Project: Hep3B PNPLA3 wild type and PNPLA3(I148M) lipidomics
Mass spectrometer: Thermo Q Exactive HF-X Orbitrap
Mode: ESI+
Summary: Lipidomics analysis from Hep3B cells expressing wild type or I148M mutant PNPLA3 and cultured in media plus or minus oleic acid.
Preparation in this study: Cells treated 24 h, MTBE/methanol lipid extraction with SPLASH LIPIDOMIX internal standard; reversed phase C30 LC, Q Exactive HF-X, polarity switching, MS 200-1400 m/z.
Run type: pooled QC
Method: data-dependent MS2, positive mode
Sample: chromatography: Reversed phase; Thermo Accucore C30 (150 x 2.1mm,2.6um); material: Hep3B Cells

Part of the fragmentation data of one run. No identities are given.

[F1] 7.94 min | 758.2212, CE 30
peakList = [(695.517, 29), (418.193, 24), (302.796, 26), (286.742, 27), (257.092, 28), (212.922, 100), (212.910, 58), (203.829, 28), (128.016, 24), (94.008, 23)]

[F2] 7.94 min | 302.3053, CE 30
peakList = [(302.305, 100), (261.108, 27), (248.275, 22), (217.072, 21), (142.150, 28), (127.934, 23), (100.880, 23)]

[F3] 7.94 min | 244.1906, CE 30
peakList = [(209.154, 100), (196.794, 87), (185.125, 78), (181.002, 75), (180.857, 85), (167.106, 82), (146.017, 71), (74.097, 94), (50.078, 90)]

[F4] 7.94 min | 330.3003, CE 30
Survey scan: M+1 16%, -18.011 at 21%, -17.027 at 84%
peakList = [(323.228, 98), (321.219, 84), (298.945, 96), (270.264, 85), (189.904, 79), (170.936, 100), (94.878, 79)]

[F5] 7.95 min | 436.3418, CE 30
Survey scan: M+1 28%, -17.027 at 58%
peakList = [(402.867, 50), (380.421, 43), (302.795, 63), (212.758, 100), (125.967, 45), (101.937, 51), (62.013, 49), (52.022, 40)]

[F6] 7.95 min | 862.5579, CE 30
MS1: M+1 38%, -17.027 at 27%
peakList = [(515.713, 37), (494.636, 31), (248.052, 29), (215.147, 100), (123.320, 32), (92.726, 27), (79.725, 30), (76.248, 32), (64.219, 28)]

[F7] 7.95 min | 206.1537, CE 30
peakList = [(206.154, 100), (196.995, 7), (188.107, 11), (183.037, 8), (90.128, 6)]

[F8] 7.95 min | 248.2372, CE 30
peakList = [(248.237, 100), (230.152, 13), (218.897, 10), (120.950, 11), (116.070, 11), (93.077, 15)]

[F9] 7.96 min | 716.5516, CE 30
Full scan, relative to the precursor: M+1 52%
peakList = [(691.891, 61), (682.557, 64), (557.039, 59), (480.894, 62), (314.205, 61), (302.795, 98), (89.060, 100), (61.979, 56), (59.060, 66), (56.945, 58)]

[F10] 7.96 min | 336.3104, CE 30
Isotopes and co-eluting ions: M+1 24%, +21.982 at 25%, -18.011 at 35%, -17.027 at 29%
peakList = [(329.733, 38), (302.795, 39), (241.827, 30), (214.956, 100), (157.059, 32), (143.189, 36), (138.905, 29), (89.060, 39)]

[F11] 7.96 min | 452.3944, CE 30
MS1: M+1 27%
peakList = [(412.361, 73), (302.793, 79), (274.332, 72), (272.120, 65), (196.070, 75), (133.085, 87), (89.060, 100), (54.071, 84)]

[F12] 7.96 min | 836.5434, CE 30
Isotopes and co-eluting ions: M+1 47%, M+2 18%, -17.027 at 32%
peakList = [(433.041, 17), (364.683, 16), (337.272, 36), (336.259, 17), (302.789, 49), (210.866, 21), (210.857, 100), (210.843, 60), (107.018, 17), (62.077, 18)]

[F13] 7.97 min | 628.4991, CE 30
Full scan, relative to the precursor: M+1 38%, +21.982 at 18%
peakList = [(604.913, 36), (499.300, 36), (304.203, 30), (302.799, 89), (281.265, 28), (146.904, 31), (133.086, 41), (115.093, 32), (89.060, 100)]

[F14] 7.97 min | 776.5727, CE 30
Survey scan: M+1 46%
peakList = [(471.075, 20), (407.485, 20), (302.791, 21), (184.073, 100), (147.903, 17), (133.950, 22), (89.060, 24), (62.072, 27)]

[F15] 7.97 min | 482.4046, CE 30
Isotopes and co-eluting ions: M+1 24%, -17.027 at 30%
peakList = [(441.295, 44), (328.713, 33), (316.051, 36), (214.035, 31), (214.028, 58), (214.017, 100), (208.001, 34), (147.907, 31), (133.086, 71), (89.060, 70)]

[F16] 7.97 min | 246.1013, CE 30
peakList = [(163.027, 60), (125.986, 53), (119.016, 41), (84.960, 100)]

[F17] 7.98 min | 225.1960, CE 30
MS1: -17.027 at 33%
peakList = [(225.196, 100), (100.112, 27), (95.086, 18), (93.055, 18)]

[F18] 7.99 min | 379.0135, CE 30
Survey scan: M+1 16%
peakList = [(302.792, 47), (212.406, 100), (212.393, 42), (201.717, 22), (184.958, 19), (168.741, 21), (151.308, 20), (120.186, 19), (95.159, 19), (91.433, 20)]

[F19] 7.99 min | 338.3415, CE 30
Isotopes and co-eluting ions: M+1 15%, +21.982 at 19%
peakList = [(302.789, 48), (279.941, 25), (231.652, 25), (224.781, 28), (214.431, 100), (214.420, 46), (128.684, 24), (70.667, 24), (64.262, 24), (55.169, 28)]

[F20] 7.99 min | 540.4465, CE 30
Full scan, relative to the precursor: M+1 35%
peakList = [(398.188, 35), (341.854, 43), (326.728, 35), (302.794, 45), (248.268, 40), (214.162, 37), (133.086, 62), (89.060, 100), (65.894, 39), (61.989, 39)]

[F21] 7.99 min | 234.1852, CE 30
peakList = [(234.185, 100), (211.181, 71), (60.064, 7)]

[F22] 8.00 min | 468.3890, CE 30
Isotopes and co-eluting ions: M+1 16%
peakList = [(378.788, 64), (302.797, 81), (239.985, 59), (202.252, 69), (133.086, 76), (116.046, 69), (94.032, 71), (89.060, 100), (68.059, 58), (53.071, 57)]

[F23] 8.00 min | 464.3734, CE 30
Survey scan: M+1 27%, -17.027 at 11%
peakList = [(392.171, 54), (302.802, 100), (302.781, 94), (197.831, 57), (175.818, 59), (149.050, 49), (96.984, 56), (95.930, 53), (65.034, 54)]

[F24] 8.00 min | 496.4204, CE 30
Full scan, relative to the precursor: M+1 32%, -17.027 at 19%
peakList = [(214.838, 72), (214.826, 96), (178.792, 36), (133.086, 77), (106.923, 35), (89.060, 100)]

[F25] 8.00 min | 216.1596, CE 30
peakList = [(199.097, 21), (193.022, 100), (181.122, 45), (168.988, 19), (147.874, 19), (80.031, 17)]

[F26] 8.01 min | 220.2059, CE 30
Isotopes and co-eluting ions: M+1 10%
peakList = [(220.206, 100), (153.037, 10), (66.006, 9), (53.977, 8)]

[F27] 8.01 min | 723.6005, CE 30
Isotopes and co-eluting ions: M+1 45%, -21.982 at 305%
peakList = [(723.599, 100), (686.595, 7), (602.673, 7), (442.246, 7), (311.681, 6), (302.797, 7), (247.757, 6), (215.047, 13), (184.073, 7), (91.920, 6)]

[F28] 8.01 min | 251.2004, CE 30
peakList = [(251.200, 43), (245.140, 38), (193.015, 41), (117.091, 47), (112.008, 45), (79.024, 41), (67.974, 50), (66.931, 41), (59.050, 100)]

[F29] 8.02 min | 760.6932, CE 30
peakList = [(743.613, 16), (424.130, 19), (384.325, 37), (302.799, 16), (302.782, 26), (210.926, 100), (210.914, 38), (210.906, 21), (89.060, 17), (62.073, 20)]

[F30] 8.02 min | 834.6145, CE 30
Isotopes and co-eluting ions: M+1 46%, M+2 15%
peakList = [(820.001, 58), (776.327, 59), (435.898, 56), (334.198, 56), (321.658, 64), (319.219, 59), (302.792, 100), (133.086, 65), (106.974, 61), (102.025, 58)]

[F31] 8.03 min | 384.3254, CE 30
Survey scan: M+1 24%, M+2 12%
peakList = [(335.310, 76), (141.127, 71), (109.855, 74), (105.070, 100), (92.905, 73)]

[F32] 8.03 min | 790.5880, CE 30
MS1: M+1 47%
peakList = [(390.686, 28), (302.786, 36), (280.187, 25), (224.851, 31), (215.021, 100), (198.004, 26), (89.060, 40), (66.024, 28), (59.887, 26), (57.910, 29)]

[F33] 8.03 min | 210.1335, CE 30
peakList = [(107.070, 98), (96.046, 60), (87.044, 100), (71.952, 63), (69.054, 57), (57.034, 53)]

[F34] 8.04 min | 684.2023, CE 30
peakList = [(557.698, 57), (429.196, 45), (406.690, 45), (385.329, 51), (384.327, 57), (302.801, 100), (302.782, 80), (251.100, 47), (184.073, 51), (55.963, 49)]

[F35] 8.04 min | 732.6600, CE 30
peakList = [(574.349, 76), (444.917, 66), (384.327, 100), (382.349, 69), (328.123, 62), (302.785, 98), (89.060, 80), (85.025, 56)]

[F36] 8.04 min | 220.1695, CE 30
peakList = [(220.170, 100), (212.074, 27), (212.061, 82), (202.122, 15), (174.127, 13), (60.022, 12)]

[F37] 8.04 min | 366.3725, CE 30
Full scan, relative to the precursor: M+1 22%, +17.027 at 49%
peakList = [(366.372, 69), (302.789, 100), (284.295, 90), (222.031, 47), (134.876, 47), (116.081, 49), (112.041, 48)]

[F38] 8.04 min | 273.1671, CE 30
peakList = [(273.167, 100), (255.173, 13), (233.163, 12), (217.235, 13), (196.065, 12), (187.225, 13), (152.887, 11), (83.912, 13)]

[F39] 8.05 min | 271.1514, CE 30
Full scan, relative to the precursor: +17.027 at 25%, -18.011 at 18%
peakList = [(271.151, 80), (213.197, 100), (213.185, 69), (208.111, 31), (123.133, 28), (62.005, 27), (59.000, 27)]

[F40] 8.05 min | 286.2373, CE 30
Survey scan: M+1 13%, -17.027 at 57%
peakList = [(214.140, 100), (180.984, 26), (101.971, 24), (92.049, 25), (58.047, 22), (57.899, 20)]

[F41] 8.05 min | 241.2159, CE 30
peakList = [(231.873, 46), (200.024, 48), (177.008, 100), (170.008, 44), (162.993, 50), (151.013, 36), (55.951, 37)]

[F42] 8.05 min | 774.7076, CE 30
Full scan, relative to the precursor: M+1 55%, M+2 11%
peakList = [(700.902, 35), (553.534, 24), (525.756, 22), (431.496, 19), (347.708, 24), (338.132, 20), (302.786, 83), (184.073, 40), (85.000, 21), (74.097, 100)]

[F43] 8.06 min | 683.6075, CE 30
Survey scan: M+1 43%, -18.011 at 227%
peakList = [(634.954, 21), (581.145, 18), (500.872, 20), (404.008, 20), (384.325, 100), (383.390, 24), (382.388, 21), (362.407, 21), (302.786, 68), (151.850, 18)]

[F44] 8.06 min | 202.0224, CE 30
peakList = [(202.022, 25), (185.081, 11), (179.006, 100), (172.166, 9), (167.106, 34), (149.096, 21), (128.110, 9), (81.043, 9), (62.045, 10)]

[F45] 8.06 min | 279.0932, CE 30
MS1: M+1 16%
peakList = [(279.093, 100), (211.400, 12), (211.388, 65), (149.023, 12), (112.623, 8), (106.374, 7), (99.528, 8), (79.168, 7), (62.050, 10), (61.606, 7)]

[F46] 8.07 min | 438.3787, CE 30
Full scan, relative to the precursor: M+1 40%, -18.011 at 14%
peakList = [(422.918, 54), (395.887, 48), (302.787, 63), (301.764, 49), (215.155, 100), (215.144, 70), (133.086, 80), (62.889, 46)]

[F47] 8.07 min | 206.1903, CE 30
peakList = [(206.190, 100), (148.003, 11), (125.100, 12), (123.025, 11), (116.018, 11), (71.105, 11)]

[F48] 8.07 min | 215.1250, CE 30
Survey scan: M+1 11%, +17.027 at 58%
peakList = [(215.126, 100), (164.955, 12), (155.106, 12)]

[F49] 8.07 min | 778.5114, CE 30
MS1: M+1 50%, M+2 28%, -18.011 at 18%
peakList = [(614.629, 70), (466.129, 63), (369.277, 73), (276.705, 71), (270.936, 51), (262.252, 100), (123.166, 55), (112.042, 54)]

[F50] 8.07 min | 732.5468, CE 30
peakList = [(643.348, 39), (384.326, 61), (381.796, 39), (265.704, 34), (236.925, 43), (230.231, 33), (214.172, 100), (214.160, 74), (89.060, 42), (71.003, 38)]

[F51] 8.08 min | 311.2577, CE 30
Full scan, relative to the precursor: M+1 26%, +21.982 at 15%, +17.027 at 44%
peakList = [(311.258, 10), (302.794, 25), (233.962, 8), (220.176, 8), (210.789, 100), (151.138, 8), (102.094, 9), (65.091, 7), (62.081, 11), (53.998, 9)]

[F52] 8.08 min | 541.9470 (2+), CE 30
peakList = [(792.574, 21), (637.621, 21), (619.406, 22), (489.590, 19), (302.782, 21), (270.549, 19), (213.748, 100), (133.649, 19), (102.958, 20), (86.759, 18)]

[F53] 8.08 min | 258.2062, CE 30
peakList = [(235.049, 100), (150.938, 76), (116.965, 73), (105.059, 67), (71.010, 75)]

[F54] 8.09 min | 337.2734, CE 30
peakList = [(302.793, 100), (283.858, 20), (117.998, 20), (96.952, 22), (89.050, 20), (81.070, 20), (60.927, 19)]

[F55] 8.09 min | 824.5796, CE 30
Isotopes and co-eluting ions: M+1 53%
peakList = [(662.914, 20), (492.100, 16), (370.407, 17), (356.976, 17), (302.797, 47), (279.745, 16), (210.767, 100), (210.754, 70), (184.073, 67), (62.083, 23)]

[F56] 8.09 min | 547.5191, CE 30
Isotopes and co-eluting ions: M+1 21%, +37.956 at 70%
peakList = [(480.806, 27), (378.072, 32), (329.230, 34), (302.789, 48), (217.047, 28), (210.185, 100), (62.960, 27), (50.898, 25)]

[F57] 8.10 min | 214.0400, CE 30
peakList = [(214.040, 13), (191.886, 12), (191.024, 100), (177.879, 10), (85.085, 11)]

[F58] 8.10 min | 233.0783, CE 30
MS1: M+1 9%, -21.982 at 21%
peakList = [(233.078, 100), (171.877, 34), (152.182, 33), (90.986, 29), (89.928, 30), (86.022, 35), (80.056, 30), (67.883, 35)]

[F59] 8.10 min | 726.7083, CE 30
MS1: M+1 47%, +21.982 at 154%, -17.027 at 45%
peakList = [(661.526, 37), (381.385, 44), (329.365, 42), (302.802, 54), (302.782, 76), (215.759, 35), (188.980, 38), (184.073, 100), (129.914, 36), (104.847, 40)]

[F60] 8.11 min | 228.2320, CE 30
peakList = [(228.232, 100), (223.999, 10), (205.040, 19), (149.060, 26), (95.086, 9), (84.960, 9), (73.944, 9)]

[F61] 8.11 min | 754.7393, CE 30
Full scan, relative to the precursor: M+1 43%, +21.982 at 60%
peakList = [(628.490, 100), (239.079, 99), (200.781, 96), (164.979, 97), (130.861, 97), (62.070, 91)]

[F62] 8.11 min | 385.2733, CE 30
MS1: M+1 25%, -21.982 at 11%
peakList = [(302.798, 100), (198.022, 28), (164.005, 34), (50.000, 35)]

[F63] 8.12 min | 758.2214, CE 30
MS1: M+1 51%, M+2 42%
peakList = [(701.561, 95), (603.543, 53), (448.715, 59), (316.877, 51), (302.802, 80), (302.782, 100), (299.061, 62), (160.091, 52), (100.951, 50), (100.076, 46)]

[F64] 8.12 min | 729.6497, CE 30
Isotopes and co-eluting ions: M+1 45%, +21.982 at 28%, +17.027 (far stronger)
peakList = [(601.575, 73), (384.326, 90), (315.111, 66), (302.792, 100), (173.103, 85), (118.122, 77), (67.062, 64), (63.095, 68), (54.911, 70)]

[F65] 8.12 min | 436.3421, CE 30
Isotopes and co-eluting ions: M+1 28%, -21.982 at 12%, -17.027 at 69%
peakList = [(319.339, 31), (302.801, 26), (215.153, 100), (215.143, 48), (141.818, 29)]

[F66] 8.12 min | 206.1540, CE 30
peakList = [(206.154, 100), (188.106, 7), (183.038, 7)]

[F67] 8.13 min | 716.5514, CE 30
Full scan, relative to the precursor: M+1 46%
peakList = [(627.397, 56), (623.112, 51), (467.027, 45), (392.190, 47), (385.233, 51), (279.100, 48), (200.034, 47), (133.086, 100), (89.060, 62), (62.020, 64)]

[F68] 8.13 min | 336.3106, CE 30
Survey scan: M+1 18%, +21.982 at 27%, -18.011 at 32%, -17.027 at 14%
peakList = [(214.027, 65), (214.014, 100), (188.049, 28), (173.962, 32), (151.096, 40), (89.008, 26), (84.891, 29), (69.974, 27), (61.992, 34), (60.020, 27)]

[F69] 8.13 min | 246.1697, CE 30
peakList = [(213.790, 100), (169.086, 33), (143.997, 22), (126.028, 21), (96.928, 19), (84.960, 46), (61.996, 29)]

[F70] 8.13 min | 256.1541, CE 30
peakList = [(196.980, 84), (172.966, 71), (133.086, 100), (124.160, 71), (98.119, 63), (86.866, 80)]

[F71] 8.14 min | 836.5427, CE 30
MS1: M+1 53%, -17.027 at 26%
peakList = [(685.663, 32), (603.440, 30), (489.569, 32), (214.957, 100), (190.140, 27), (160.873, 30), (154.968, 28), (95.048, 26), (67.034, 25), (60.017, 25)]

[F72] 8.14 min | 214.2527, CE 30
peakList = [(214.252, 91), (191.024, 100), (65.908, 11)]

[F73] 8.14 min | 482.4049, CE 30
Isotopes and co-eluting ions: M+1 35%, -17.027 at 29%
peakList = [(302.796, 100), (133.086, 62), (117.899, 29), (108.857, 27), (89.060, 88), (77.992, 25)]

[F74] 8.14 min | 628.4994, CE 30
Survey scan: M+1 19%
peakList = [(520.477, 35), (372.101, 38), (318.807, 43), (302.799, 64), (302.781, 40), (229.110, 35), (133.086, 75), (89.060, 100), (84.883, 37), (62.055, 36)]

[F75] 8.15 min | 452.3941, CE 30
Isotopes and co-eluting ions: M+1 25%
peakList = [(365.792, 44), (306.715, 40), (302.801, 100), (302.781, 62), (210.186, 43), (153.932, 33), (89.060, 39), (75.918, 35)]

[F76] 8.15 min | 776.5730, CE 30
peakList = [(456.091, 32), (346.108, 25), (310.666, 26), (289.749, 28), (243.225, 30), (187.149, 26), (184.073, 100), (149.186, 27), (86.090, 29)]

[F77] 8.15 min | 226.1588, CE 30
peakList = [(226.159, 100), (221.882, 13), (220.145, 12), (196.163, 12), (161.970, 22), (135.861, 11), (96.887, 11), (80.053, 13)]

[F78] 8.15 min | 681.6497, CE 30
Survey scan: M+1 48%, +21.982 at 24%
peakList = [(645.629, 25), (381.383, 100), (381.356, 5), (364.356, 21), (302.786, 16), (289.688, 4), (151.911, 4), (115.073, 5), (105.070, 4), (100.112, 23)]

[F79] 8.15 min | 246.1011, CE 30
peakList = [(186.043, 61), (138.860, 48), (125.986, 88), (117.082, 57), (110.919, 57), (84.960, 100), (79.057, 51), (62.072, 60)]

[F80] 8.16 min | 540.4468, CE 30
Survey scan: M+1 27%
peakList = [(314.202, 30), (302.791, 100), (274.726, 30), (162.083, 32), (157.039, 32), (133.086, 71), (89.060, 73), (62.090, 52), (61.911, 28), (51.023, 34)]

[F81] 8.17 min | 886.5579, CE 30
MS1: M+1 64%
peakList = [(370.405, 34), (313.758, 33), (297.296, 35), (214.025, 100), (214.013, 61), (188.935, 30), (162.096, 31)]

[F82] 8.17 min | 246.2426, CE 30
peakList = [(246.242, 100), (225.277, 18), (205.086, 18), (152.917, 17), (145.017, 20), (125.097, 18), (109.065, 20), (84.960, 44), (60.968, 17)]

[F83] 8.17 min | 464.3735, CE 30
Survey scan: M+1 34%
peakList = [(438.767, 49), (345.910, 47), (302.801, 100), (302.781, 92), (217.222, 41), (209.254, 40), (59.000, 40)]

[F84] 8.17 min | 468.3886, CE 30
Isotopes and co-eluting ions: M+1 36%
peakList = [(465.438, 37), (455.487, 42), (302.800, 44), (263.319, 50), (214.076, 99), (214.064, 100), (157.135, 41), (134.891, 42), (133.086, 39), (89.060, 72)]

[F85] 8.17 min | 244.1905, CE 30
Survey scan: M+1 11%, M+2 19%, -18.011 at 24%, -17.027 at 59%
peakList = [(215.937, 95), (209.153, 100), (187.966, 87), (167.106, 69), (164.160, 75), (80.965, 72), (67.049, 82), (59.090, 75), (53.038, 77)]

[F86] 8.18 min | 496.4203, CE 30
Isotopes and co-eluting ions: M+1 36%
peakList = [(454.852, 36), (302.783, 100), (159.950, 34), (133.086, 45), (89.060, 66), (55.942, 34)]

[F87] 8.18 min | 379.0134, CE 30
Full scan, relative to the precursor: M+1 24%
peakList = [(327.886, 26), (318.840, 31), (222.953, 26), (214.991, 100), (199.858, 35), (64.094, 29)]

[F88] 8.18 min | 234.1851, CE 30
peakList = [(234.185, 100), (73.029, 8), (61.982, 7)]

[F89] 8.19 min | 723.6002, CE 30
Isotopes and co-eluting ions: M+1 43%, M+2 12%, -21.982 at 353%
peakList = [(723.599, 100), (457.288, 8), (358.825, 9), (321.690, 7), (302.796, 9), (227.053, 7), (146.890, 7)]

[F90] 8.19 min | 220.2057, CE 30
peakList = [(220.206, 100), (216.208, 11), (190.917, 11), (89.924, 10), (87.902, 12)]

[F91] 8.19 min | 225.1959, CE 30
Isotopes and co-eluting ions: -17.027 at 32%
peakList = [(225.196, 100), (218.934, 16), (215.058, 34), (215.046, 46), (102.917, 17), (100.112, 27)]

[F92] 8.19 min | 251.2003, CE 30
peakList = [(251.198, 51), (137.145, 37), (74.070, 38), (69.990, 38), (59.050, 100), (55.918, 35)]

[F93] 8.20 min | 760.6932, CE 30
peakList = [(702.763, 40), (401.350, 33), (384.325, 54), (302.796, 100), (275.743, 25), (265.837, 29), (246.732, 24), (89.060, 54), (74.997, 28), (66.922, 26)]

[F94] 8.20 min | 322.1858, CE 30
peakList = [(280.238, 86), (246.039, 100), (174.034, 92), (161.820, 81), (148.061, 92), (128.008, 76), (71.020, 89), (61.054, 81), (57.020, 76)]

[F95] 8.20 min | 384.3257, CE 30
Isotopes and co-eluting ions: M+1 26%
peakList = [(384.327, 100), (341.098, 76), (322.240, 89), (293.030, 91), (246.146, 76), (205.105, 73), (163.828, 92), (151.133, 76), (70.910, 74), (61.986, 77)]

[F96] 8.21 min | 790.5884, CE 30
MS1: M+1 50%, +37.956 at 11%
peakList = [(701.271, 45), (525.401, 37), (455.869, 28), (302.801, 100), (302.779, 48), (297.087, 29), (257.777, 31), (215.792, 28), (133.086, 49), (89.060, 55)]

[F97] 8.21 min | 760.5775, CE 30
peakList = [(753.883, 28), (510.364, 29), (384.325, 70), (356.356, 30), (330.330, 30), (302.785, 100), (294.289, 30), (89.060, 56), (88.121, 24)]

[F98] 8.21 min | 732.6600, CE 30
peakList = [(715.157, 58), (567.901, 45), (425.120, 44), (384.325, 55), (372.237, 39), (302.800, 100), (133.086, 87), (89.060, 60), (55.032, 36)]

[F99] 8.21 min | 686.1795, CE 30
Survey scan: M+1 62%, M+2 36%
peakList = [(496.394, 82), (362.062, 100), (358.893, 93), (288.932, 83), (252.147, 92), (195.902, 90), (130.149, 69), (96.122, 77), (75.058, 78), (52.065, 67)]

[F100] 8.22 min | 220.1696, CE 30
peakList = [(220.169, 100), (162.872, 8), (138.129, 8), (90.044, 8), (84.068, 8), (78.021, 8), (54.052, 9)]
